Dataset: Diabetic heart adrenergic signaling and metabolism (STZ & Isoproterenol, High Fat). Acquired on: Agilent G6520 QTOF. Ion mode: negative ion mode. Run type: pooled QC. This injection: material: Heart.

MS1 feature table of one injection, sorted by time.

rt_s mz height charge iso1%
1136 191.047 8.7e2 - -
1137 145.044 3.1e3 - -
1137 250.993 2.7e3 - -
1137 126.049 2.0e3 - -
1137 177.032 1.2e3 - -
1137 262.994 9.3e2 - -
1137 379.057 8.6e2 - -
1137 477.061 8.4e2 - -
1137 357.079 8.2e2 - -
1138 82.062 3.9e3 - -
1138 328.970 2.3e3 - -
1138 103.035 1.9e3 - -
1138 489.259 1.2e3 - -
1138 413.098 1.1e3 - -
1138 558.040 8.5e2 - -
1139 131.029 1.5e3 - -
1139 211.047 1.2e3 - -
1139 564.044 1.2e3 - -
1140 536.048 1.5e3 - -
1140 303.037 9.1e2 - -
1140 489.265 8.4e2 - -
1141 173.073 2.6e3 - -
1141 207.058 1.3e3 - -
1141 73.025 8.6e2 - -
1142 288.031 1.7e3 - -
1142 315.955 1.5e3 - -
1142 280.225 1.1e3 - -
1142 134.890 9.2e2 - -
1143 136.977 1.9e3 - -
1143 318.967 8.3e2 - -
1144 316.952 1.2e3 - -
1144 201.104 1.1e3 - -
1144 240.991 1.0e3 - -
1145 349.009 4.5e3 - -
1145 600.090 3.9e3 1 26
1145 300.036 3.4e3 - -
1145 386.956 2.3e3 1 23
1145 170.962 1.8e3 - -
1145 157.004 1.5e3 - -
1145 313.015 1.3e3 - -
1145 74.020 1.2e3 - -
1145 542.050 1.2e3 - -
1145 304.983 9.1e2 - -
1146 600.092 4.3e3 1 23
1146 159.003 3.6e3 - -
1146 278.027 2.6e3 - -
1146 174.962 1.5e3 - -
1146 72.989 1.4e3 - -
1146 138.983 1.4e3 - -
1146 348.013 1.1e3 - -
1146 282.238 9.4e2 - -
1147 565.028 3.3e3 1 21
1147 235.981 3.3e3 - -
1147 158.007 9.7e2 - -
1148 154.986 3.5e3 - -
1148 313.957 2.3e3 - -
1148 572.058 1.8e3 1 17
1148 215.118 1.2e3 - -
1149 116.002 3.4e3 - -
1149 572.062 1.3e3 - -
1150 503.261 8.4e2 - -
1152 392.929 1.6e3 1 38
1154 489.267 9.5e2 - -
1154 116.954 8.9e2 - -
1155 174.956 8.5e2 - -
1157 395.074 2.6e3 1 25
1157 461.256 1.4e3 - -
1157 280.225 1.2e3 - -
1158 598.016 2.2e3 - -
1158 292.879 9.7e2 - -
1159 194.988 2.1e3 - -
1159 288.898 1.4e3 - -
1159 210.922 1.1e3 - -
1159 156.937 8.9e2 - -
1160 261.027 2.4e3 - -
1160 208.926 2.3e3 - -
1160 568.048 8.4e2 - -
1161 338.054 3.1e3 - -
1161 354.044 1.0e3 - -
1163 243.018 3.5e3 - -
1163 286.956 3.2e3 - -
1163 462.928 3.2e3 1 22
1163 444.918 1.9e3 - -
1163 480.994 1.9e3 - -
1163 332.966 1.3e3 - -
1163 336.886 1.1e3 - -
1163 311.000 9.7e2 - -
1164 410.950 1.4e3 - -
1164 348.931 1.4e3 - -
1164 252.944 1.0e3 - -
1164 536.080 1.0e3 - -
1165 422.993 2.8e3 - -
1165 392.936 2.1e3 - -
1165 438.965 1.0e3 - -
1165 618.066 1.0e3 - -
1165 282.242 8.4e2 - -
1166 78.955 4.2e3 - -
1166 587.090 1.6e3 - -
1166 424.961 1.4e3 - -
1166 371.006 1.1e3 - -
